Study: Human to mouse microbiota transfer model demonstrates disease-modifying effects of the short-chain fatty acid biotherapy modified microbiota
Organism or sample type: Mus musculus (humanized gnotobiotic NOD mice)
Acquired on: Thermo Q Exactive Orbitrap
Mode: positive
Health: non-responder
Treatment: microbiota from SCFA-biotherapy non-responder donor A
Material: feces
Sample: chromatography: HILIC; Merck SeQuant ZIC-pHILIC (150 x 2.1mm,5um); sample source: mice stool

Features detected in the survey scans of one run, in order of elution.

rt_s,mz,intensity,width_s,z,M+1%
299,245.1388,1.4e6,11,-,-
299,491.2485,1.3e6,12,-,-
299,343.2115,1.3e6,14,-,-
299,310.1779,1.3e6,9,-,-
299,319.1420,1.3e6,11,-,-
299,433.1992,1.2e6,15,-,-
299,496.2379,1.2e6,11,-,-
299,365.1937,1.2e6,12,-,-
299,275.1615,1.1e6,9,-,-
299,418.2441,1.1e6,4,-,-
299,317.1730,1.1e6,12,-,-
300,263.1418,5.4e6,11,-,-
300,479.2141,2.5e6,23,-,-
300,395.1817,2.1e6,12,-,-
300,337.1766,2.0e6,27,-,-
300,340.1877,2.0e6,13,-,-
300,409.2220,1.9e6,25,-,-
300,296.1620,1.9e6,15,-,-
300,460.2544,1.7e6,14,-,-
300,415.2198,1.7e6,8,-,-
300,442.2001,1.6e6,19,-,-
300,380.2646,1.5e6,9,-,-
300,389.2000,1.4e6,16,-,-
300,293.1503,1.3e6,35,-,-
300,375.1564,1.2e6,10,-,-
300,458.2389,1.2e6,13,-,-
300,344.1840,1.2e6,13,-,-
300,423.2245,1.1e6,7,-,-
300,361.1979,1.1e6,15,-,-
300,290.1969,1.0e6,18,-,-
301,279.1349,4.8e6,83,-,-
301,222.1130,2.2e6,74,-,-
301,442.3170,2.0e6,23,-,-
301,269.1505,1.8e6,30,-,-
301,318.1671,1.7e6,14,-,-
301,358.1982,1.7e6,10,-,-
301,397.2070,1.6e6,14,-,-
301,479.2513,1.5e6,12,-,-
301,431.2162,1.5e6,11,-,-
301,405.1675,1.3e6,17,-,-
